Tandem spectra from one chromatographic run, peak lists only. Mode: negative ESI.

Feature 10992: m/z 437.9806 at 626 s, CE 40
# ++++ (over 60%)
269.2392
# +++ (25 to 60%)
267.2328; 268.2363
# ++ (5 to 25%)
78.9578; 110.9840; 167.0104; 169.0150; 270.2416
# + (up to 5%)
80.9620; 112.9881; 168.0136

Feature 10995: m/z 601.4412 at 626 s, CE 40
# ++++ (over 60%)
255.2326; 323.2201
# ++ (5 to 25%)
221.7902; 533.4554
# + (up to 5%)
152.9944; 221.8138; 255.2633; 256.2362; 267.2332; 323.2632

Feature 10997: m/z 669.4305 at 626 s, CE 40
# ++++ (over 60%)
255.2325; 323.2195
# ++ (5 to 25%)
112.9843; 323.2633; 324.2245; 533.4543
# + (up to 5%)
115.9193; 225.7915; 256.2350; 267.2321; 278.1283

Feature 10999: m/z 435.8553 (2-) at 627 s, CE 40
# ++++ (over 60%)
267.2329
# ++ (5 to 25%)
78.9577; 110.9839; 167.0105; 268.2359

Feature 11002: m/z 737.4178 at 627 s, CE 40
# ++++ (over 60%)
255.2324; 323.2202
# +++ (25 to 60%)
112.9842
# ++ (5 to 25%)
221.1144; 221.1365; 221.1700; 391.2110; 533.4559; 651.2126
# + (up to 5%)
65.9314; 125.0358; 316.1330; 454.0781; 458.8961

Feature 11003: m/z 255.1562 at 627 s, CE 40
# ++++ (over 60%)
217.7758

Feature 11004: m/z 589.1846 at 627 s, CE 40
# ++++ (over 60%)
112.9843; 115.9194
# +++ (25 to 60%)
130.9429; 248.9600; 316.9469
# ++ (5 to 25%)
78.9581; 100.9322; 152.9952; 174.9556; 180.9721; 218.1374; 218.1647; 385.1907
# + (up to 5%)
267.2345

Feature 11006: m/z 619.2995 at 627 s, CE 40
# ++++ (over 60%)
78.9578; 152.9949
# +++ (25 to 60%)
421.2366
# ++ (5 to 25%)
96.9684; 171.0050; 221.2388; 267.2343; 277.8540; 433.7202; 619.3002
# + (up to 5%)
66.0285; 79.9190; 282.3109

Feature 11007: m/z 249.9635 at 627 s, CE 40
# ++++ (over 60%)
112.9842; 113.9879
# ++ (5 to 25%)
79.9561; 155.9117

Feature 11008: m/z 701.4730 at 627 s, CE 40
# ++++ (over 60%)
255.2324; 423.2505
# ++ (5 to 25%)
78.9577; 110.9844; 167.0105; 224.8134; 701.4760
# + (up to 5%)
108.0311; 185.0187; 224.8348; 477.5453; 487.3690; 666.8768; 679.6591

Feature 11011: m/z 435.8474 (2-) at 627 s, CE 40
# ++++ (over 60%)
267.2329
# ++ (5 to 25%)
78.9578; 110.9839; 167.0104; 268.2362

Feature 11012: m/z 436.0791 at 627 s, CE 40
# ++++ (over 60%)
267.2329; 268.2363
# +++ (25 to 60%)
78.9578
# ++ (5 to 25%)
110.9840; 167.0104
# + (up to 5%)
185.0211

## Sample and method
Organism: Edwardsiella tarda
Acquired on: Agilent 6470A
Medium: M9 minimal medium
Material: Bacterial cells
Strain: ATCC 15947
Treatment: control (no arginine)
Time: 5 h
Run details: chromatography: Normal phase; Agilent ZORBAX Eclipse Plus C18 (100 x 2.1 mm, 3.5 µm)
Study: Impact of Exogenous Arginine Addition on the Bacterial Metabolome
